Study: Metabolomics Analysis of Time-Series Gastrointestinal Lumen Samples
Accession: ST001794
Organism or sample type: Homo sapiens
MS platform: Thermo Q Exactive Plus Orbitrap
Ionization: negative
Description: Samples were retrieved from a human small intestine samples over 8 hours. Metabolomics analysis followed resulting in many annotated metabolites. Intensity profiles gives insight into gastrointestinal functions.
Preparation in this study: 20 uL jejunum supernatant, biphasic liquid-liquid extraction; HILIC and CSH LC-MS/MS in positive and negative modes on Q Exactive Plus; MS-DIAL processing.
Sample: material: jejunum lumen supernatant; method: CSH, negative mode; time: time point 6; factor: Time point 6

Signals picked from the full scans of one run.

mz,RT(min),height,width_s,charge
332.9945,10.64,1.9e5,8,-
291.0155,10.64,6.5e4,5,-
167.0349,10.64,6.3e4,2,-
143.1062,10.65,4.4e5,121,-
212.0483,10.65,2.0e5,3,-
352.9771,10.65,1.4e5,9,-
210.9307,10.65,9.7e4,5,-
215.0805,10.65,7.3e4,3,-
347.0101,10.65,6.7e4,4,-
430.9681,10.65,6.4e4,2,-
370.8674,10.65,6.2e4,5,-
176.9482,10.65,6.2e4,5,-
139.0055,10.66,4.9e5,10,-
159.9742,10.66,3.5e5,134,-
146.0232,10.66,1.2e5,3,-
508.9838,10.67,1.6e5,4,-
213.0221,10.67,1.5e5,4,-
480.9884,10.67,1.4e5,7,-
160.9723,10.67,6.3e4,12,-
135.0344,10.68,2.5e5,3,-
507.3732,10.68,1.9e5,3,-
297.1521,10.68,1.3e5,2,-
158.9703,10.68,8.1e4,10,-
400.9815,10.68,7.0e4,5,-
196.0238,10.68,6.8e4,3,-
208.9335,10.68,1.6e5,7,-
212.9263,10.69,3.0e5,5,-
396.9295,10.69,1.9e5,2,-
154.9947,10.69,1.6e5,3,-
183.0320,10.69,6.5e4,5,-
199.1693,10.70,1.5e5,3,-
272.0952,10.70,7.7e4,7,-
218.9625,10.70,7.7e4,4,-
266.9624,10.71,1.9e5,4,-
577.4129,10.71,1.7e5,3,-
387.0614,10.71,1.6e5,3,-
445.3524,10.71,7.8e4,8,-
176.9482,10.71,6.2e4,5,-
388.0286,10.72,2.5e5,2,-
141.0087,10.72,2.3e5,7,-
246.9802,10.72,7.1e4,14,-
254.9601,10.73,5.0e5,180,-
135.0343,10.73,2.9e5,10,-
337.2350,10.73,1.6e5,3,-
215.0814,10.73,1.3e5,6,-
172.0966,10.73,6.9e4,3,-
551.0311,10.73,1.3e5,12,-
494.9685,10.73,7.6e4,4,-
141.0217,10.74,2.4e5,7,-
280.9777,10.74,1.7e5,9,-
300.1254,10.74,8.1e4,18,-
511.0161,10.74,7.1e4,6,-
196.0238,10.75,1.6e5,7,-
226.0536,10.75,7.3e4,6,-
173.9562,10.76,2.1e5,4,-
347.0102,10.76,1.3e5,13,-
362.9810,10.76,2.4e5,5,-
157.0105,10.76,1.3e5,8,-
306.9547,10.77,6.9e4,15,-
125.0416,10.77,6.7e4,18,-
208.9336,10.78,2.2e5,4,-
126.0909,10.78,2.1e5,6,-
522.9512,10.78,1.4e5,2,-
336.9632,10.78,2.6e5,49,-
213.1334,10.78,1.7e5,14,-
159.1013,10.78,1.3e5,4,-
418.9118,10.78,8.0e4,18,-
263.0119,10.79,2.3e5,8,-
121.0280,10.79,1.8e5,8,-
262.9265,10.79,1.5e5,5,-
233.1541,10.79,7.9e4,10,-
270.9743,10.79,7.2e4,14,-
173.1169,10.79,6.3e4,20,-
537.0155,10.80,1.9e5,12,-
159.9775,10.80,1.2e5,27,-
290.1754,10.80,1.2e5,3,-
705.5521,10.80,7.2e4,4,-
426.9322,10.81,2.6e5,17,-
344.9294,10.81,2.2e5,8,-
450.3139,10.81,1.7e5,5,-
387.0618,10.81,1.6e5,4,-
430.9681,10.81,1.5e5,2,-
363.2562,10.81,1.4e5,3,-
494.9199,10.81,1.3e5,4,-
210.9307,10.81,1.3e5,14,-
220.0191,10.81,1.2e5,3,-
334.1058,10.81,7.3e4,10,-
300.9114,10.81,7.0e4,6,-
456.0156,10.81,7.0e4,4,-
445.3530,10.81,6.9e4,4,-
274.1805,10.81,6.9e4,7,-
494.9680,10.81,6.6e4,8,-
495.0045,10.81,6.5e4,5,-
240.1050,10.81,1.2e5,6,-
245.0672,10.81,6.9e4,8,-
577.4128,10.82,1.9e5,3,-
116.9270,10.82,1.4e5,3,-
302.9683,10.82,7.4e4,6,-
831.6558,10.82,7.0e4,2,-
141.0091,10.83,2.5e5,5,-
274.9710,10.84,1.0e5,15,-
316.9837,10.84,2.5e5,10,-
382.9143,10.84,1.5e5,2,-
235.9723,10.84,1.3e5,10,-
867.6324,10.84,7.4e4,3,-
215.0808,10.85,7.7e4,3,-
141.0473,10.86,2.5e5,3,-
418.9661,10.86,1.3e5,3,-
213.1358,10.86,9.1e4,3,-
412.9167,10.87,1.7e5,4,-
148.1117,10.87,1.6e5,6,-
272.0952,10.87,1.6e5,6,-
213.0147,10.87,1.5e5,3,-
156.9424,10.87,1.4e5,3,-
140.9850,10.87,3.0e5,6,-
141.0091,10.87,2.3e5,6,-
212.0961,10.88,2.3e5,15,-
211.2265,10.88,2.3e5,5,-
212.0473,10.88,2.1e5,6,-
211.2225,10.88,1.0e5,5,-
819.6379,10.89,1.6e5,10,-
235.9724,10.89,1.3e5,6,-
400.9810,10.89,7.6e4,3,-
388.9579,10.89,6.7e4,3,-
382.9552,10.89,6.6e4,8,-
215.0810,10.89,6.5e4,2,-
212.0986,10.89,2.6e5,19,-
379.2788,10.89,1.4e5,3,-
215.0035,10.90,3.8e5,102,-
212.0518,10.90,2.7e5,28,-
135.0344,10.90,2.6e5,6,-
239.0948,10.90,1.8e5,3,-
159.1013,10.90,1.5e5,3,-
892.6785,10.90,1.4e5,4,-
278.9381,10.90,1.2e5,24,-
158.9703,10.90,7.9e4,10,-
226.0535,10.90,6.5e4,3,-
213.0890,10.91,1.8e5,5,-
232.9784,10.92,1.6e5,8,-
439.2824,10.92,1.5e5,8,-
404.9506,10.92,1.4e5,12,-
302.0878,10.92,6.7e4,3,-
172.0966,10.92,6.2e4,7,-
427.0174,10.92,2.1e5,6,-
220.9948,10.93,1.3e5,9,-
215.0811,10.93,1.3e5,2,-
216.9957,10.93,8.9e4,45,-
300.9111,10.94,1.4e5,3,-
119.0235,10.94,6.3e4,4,-
486.8991,10.95,6.6e4,3,-
405.3027,10.96,1.6e5,5,-
274.1804,10.96,7.7e4,17,-
213.0147,10.96,6.5e4,9,-
227.2008,10.97,1.3e5,2,-
220.0191,10.97,8.1e4,12,-
256.9563,10.97,7.3e4,12,-
125.0416,10.97,6.4e4,3,-
158.9703,10.98,7.0e4,3,-
441.0333,10.98,6.3e4,5,-
248.9961,11.00,1.8e5,4,-
359.9975,11.00,7.7e4,5,-
242.9848,11.00,6.2e4,7,-
155.9455,11.01,1.7e5,7,-
212.0926,11.02,4.5e5,37,-
212.9266,11.02,3.3e5,3,-
211.2263,11.02,3.2e5,3,-
300.0084,11.02,1.3e5,12,-
280.9777,11.03,2.2e5,4,-
118.9680,11.03,1.6e5,4,-
233.9231,11.03,7.7e4,9,-
434.9801,11.03,7.3e4,5,-
135.0344,11.03,2.8e5,10,-
115.9192,11.03,1.5e5,5,-
198.9742,11.03,1.2e5,6,-
388.9571,11.03,6.7e4,4,-
486.8984,11.03,6.3e4,5,-
705.5513,11.04,8.1e4,4,-
246.9802,11.04,8.0e4,6,-
370.2431,11.05,1.6e5,6,-
217.0070,11.05,9.2e4,6,-
365.2660,11.05,7.1e4,7,-
404.8961,11.05,6.8e4,2,-
465.3249,11.06,1.6e5,9,-
129.0906,11.06,1.3e5,11,-
234.9201,11.06,1.3e5,6,-
455.2489,11.06,8.0e4,5,-
511.0157,11.06,6.3e4,8,-
141.0517,11.06,3.7e5,41,-
891.6769,11.06,3.3e5,4,-
507.3739,11.06,2.7e5,8,-
439.2823,11.06,2.3e5,2,-
212.0490,11.06,2.0e5,4,-
819.6381,11.06,1.8e5,4,1
292.0098,11.06,1.6e5,2,-
483.3264,11.06,1.5e5,4,-
934.7276,11.06,1.4e5,6,-
235.9722,11.06,8.3e4,5,-
482.3324,11.06,7.2e4,10,-
142.0217,11.06,7.1e4,6,-
420.3217,11.07,1.9e5,6,-
213.1325,11.07,1.6e5,4,-
286.9109,11.07,1.6e5,2,-
466.9722,11.07,7.8e4,7,-
233.1540,11.08,7.7e4,4,-
893.6788,11.08,7.0e4,2,-
470.0306,11.08,6.3e4,3,-
619.4600,11.09,1.7e5,6,1
450.3137,11.09,1.7e5,6,-
445.3527,11.09,1.4e5,5,-
409.2903,11.09,1.3e5,5,-
232.9645,11.09,1.3e5,4,-
138.0181,11.09,7.7e4,6,-
157.0141,11.09,6.5e4,4,-
160.9723,11.09,6.3e4,5,-
224.0223,11.10,2.0e5,9,-
240.9445,11.10,1.7e5,5,-
155.9455,11.10,1.7e5,5,-
336.9088,11.10,1.6e5,6,-
227.2007,11.10,7.9e4,9,-
564.9879,11.10,6.9e4,7,-
269.0875,11.11,2.1e5,6,-
892.6792,11.11,1.8e5,5,-
300.9114,11.11,1.4e5,2,-
337.2352,11.11,8.1e4,3,-
394.2619,11.11,7.3e4,8,-
400.9810,11.11,6.3e4,4,-
128.0031,11.12,2.7e5,20,-
508.9838,11.12,2.0e5,2,-
176.9824,11.12,2.1e5,5,-
156.9796,11.12,1.8e5,6,-
181.0081,11.14,2.1e5,7,-
213.0891,11.14,1.7e5,4,-
705.5515,11.14,6.9e4,4,-
441.0335,11.14,6.7e4,4,-
429.0126,11.15,8.2e4,8,-
127.0361,11.15,7.9e4,12,-
466.9720,11.15,6.4e4,5,-
139.0055,11.15,4.7e5,9,-
358.9451,11.17,2.6e5,54,-
511.0159,11.17,1.5e5,4,-
455.2493,11.17,1.2e5,4,-
359.9974,11.17,1.1e5,18,-
308.9510,11.17,7.3e4,3,-
282.9748,11.17,7.0e4,4,-
331.0355,11.17,6.3e4,5,-
302.0877,11.18,1.2e5,24,-
337.2354,11.18,7.9e4,6,-
217.0080,11.18,7.9e4,9,-
137.0260,11.18,2.1e5,4,-
220.9949,11.18,1.5e5,9,-
210.9307,11.18,1.2e5,5,-
160.9723,11.18,7.7e4,4,-
318.9792,11.18,7.1e4,4,-
256.0820,11.19,1.5e5,3,-
234.9198,11.19,1.4e5,2,-
274.9709,11.19,1.3e5,8,-
255.1530,11.19,7.4e4,7,-
286.9110,11.20,1.2e5,6,-
146.0233,11.20,6.8e4,3,-
310.9012,11.21,1.3e5,5,-
227.2007,11.21,7.9e4,5,-
245.0672,11.21,7.5e4,15,-
505.3935,11.21,7.5e4,3,-
508.9840,11.21,2.1e5,6,-
277.0275,11.21,1.5e5,11,-
213.0146,11.21,7.1e4,8,-
456.0161,11.21,7.0e4,13,-
550.9725,11.21,7.0e4,10,-
330.9991,11.22,4.5e5,82,-
118.0283,11.22,2.4e5,8,-
705.5510,11.22,7.3e4,4,-
403.3053,11.22,6.5e4,3,-
166.9925,11.22,6.4e4,9,-
141.0474,11.23,2.9e5,10,-
212.0516,11.23,2.7e5,6,-
213.1331,11.23,1.6e5,9,-
173.1169,11.23,6.8e4,6,-
143.0698,11.23,6.2e4,4,-
135.0344,11.24,2.6e5,10,-
213.0891,11.24,1.6e5,5,-
215.0812,11.24,1.4e5,1,-
359.0305,11.24,7.7e4,10,-
129.0542,11.24,8.1e4,30,-
246.9803,11.25,8.4e4,8,-
470.2670,11.25,7.0e4,8,-
137.0260,11.26,2.1e5,6,-
116.9270,11.27,1.6e5,2,-
262.9263,11.27,1.1e5,11,-
511.0157,11.27,7.2e4,4,-
172.0964,11.27,7.1e4,7,-
413.0020,11.27,3.8e5,8,-
497.0001,11.27,2.1e5,3,-
430.9677,11.27,1.4e5,8,-
455.2492,11.27,7.9e4,6,-
316.9833,11.28,2.3e5,9,-
196.0238,11.28,8.0e4,21,-
605.0034,11.28,6.2e4,4,-
334.1059,11.29,6.7e4,2,-
270.9744,11.29,6.4e4,5,-
160.9723,11.29,6.4e4,6,-
185.0458,11.30,7.5e4,5,-
215.0811,11.30,7.2e4,7,-
262.9755,11.30,2.1e5,16,-
274.1802,11.30,1.3e5,3,-
173.9561,11.31,1.8e5,9,-
297.1521,11.31,7.2e4,18,-
211.2260,11.32,3.0e5,7,-
226.0897,11.32,2.2e5,2,-
217.0381,11.32,1.4e5,6,-
233.9230,11.32,1.3e5,6,-
337.2352,11.32,1.3e5,5,-
590.9381,11.32,7.7e4,4,-
210.9308,11.33,9.1e4,15,-
434.9800,11.33,7.1e4,14,-
341.1264,11.33,6.8e4,9,-
213.0191,11.34,1.6e5,3,-
302.9678,11.34,8.0e4,3,-
330.9628,11.34,7.0e4,11,-
212.0959,11.35,2.3e5,7,-
212.9267,11.36,2.8e5,7,-
439.2823,11.36,1.8e5,6,-
138.0181,11.36,6.6e4,11,-
135.0344,11.36,2.7e5,7,-
448.9956,11.36,1.8e5,6,-
455.0487,11.36,8.0e4,10,-
418.9119,11.36,7.0e4,8,-
388.9582,11.36,6.7e4,5,-
129.9742,11.36,6.3e4,7,-
493.3582,11.38,1.4e5,4,-
495.0047,11.38,8.0e4,40,-
234.9200,11.38,7.7e4,5,-
240.1049,11.39,1.4e5,13,-
119.0235,11.39,8.3e4,4,-
577.4130,11.40,2.3e5,5,1
445.3526,11.40,1.6e5,5,-
777.5907,11.40,8.6e4,7,-
300.1253,11.40,8.4e4,7,-
213.0147,11.40,8.1e4,16,-
891.6772,11.40,7.9e4,6,-
375.1779,11.40,6.7e4,3,-
508.9353,11.41,1.9e5,4,-
382.9141,11.41,7.6e4,3,-
116.9709,11.42,4.5e5,61,-
819.6383,11.42,2.3e5,2,1
126.0909,11.42,2.2e5,4,-
427.0173,11.42,2.2e5,24,-
445.2204,11.42,1.8e5,2,-
934.7259,11.42,1.7e5,4,-
409.2436,11.42,1.6e5,5,-
363.2562,11.42,1.4e5,8,-
455.2495,11.42,1.3e5,2,-
226.0534,11.42,8.3e4,9,-
429.0127,11.42,7.1e4,4,-
417.3210,11.42,6.9e4,6,-
294.1787,11.42,6.7e4,11,-
232.1697,11.42,6.5e4,3,-
148.1116,11.42,1.8e5,2,-
227.2007,11.42,1.7e5,6,-
234.9809,11.42,9.0e4,24,-
365.2660,11.42,7.7e4,11,-
297.1521,11.43,1.6e5,3,-
146.0233,11.43,1.5e5,5,-
304.2082,11.43,8.7e4,7,-
434.9800,11.43,6.5e4,6,-
194.9875,11.44,2.6e5,43,-
300.0086,11.44,8.3e4,16,-
217.0080,11.44,7.7e4,10,-
141.0091,11.45,2.5e5,15,-
933.7243,11.45,2.3e5,5,-
137.0260,11.45,2.2e5,10,-
274.1805,11.45,7.8e4,8,-
508.3745,11.45,7.5e4,7,-
356.2800,11.45,7.5e4,3,-
138.0181,11.45,7.4e4,3,-
270.9744,11.45,6.9e4,4,-
391.4319,11.45,6.7e4,4,-
201.0243,11.45,2.0e5,4,-
215.0672,11.45,7.9e4,4,-
482.3323,11.46,7.8e4,24,-
400.9811,11.46,6.7e4,8,-
215.0815,11.47,1.5e5,2,-
135.0344,11.48,2.2e5,5,-
234.9200,11.48,8.5e4,9,-
429.0129,11.48,8.2e4,6,-
388.0286,11.48,2.6e5,26,-
387.0616,11.48,2.0e5,8,-
370.2428,11.48,8.5e4,19,-
344.9295,11.49,2.1e5,3,-
310.9014,11.49,7.7e4,5,-
470.2669,11.49,7.2e4,4,-
394.2865,11.50,2.0e5,8,-
212.0996,11.50,1.9e5,7,-
213.0891,11.50,1.8e5,14,-
430.9678,11.50,1.6e5,4,-
160.9724,11.50,8.3e4,17,-
511.0157,11.50,7.9e4,5,-
388.9574,11.50,7.7e4,2,-
292.0100,11.51,1.9e5,5,-
456.0160,11.51,1.4e5,7,-
341.1267,11.51,8.1e4,7,-
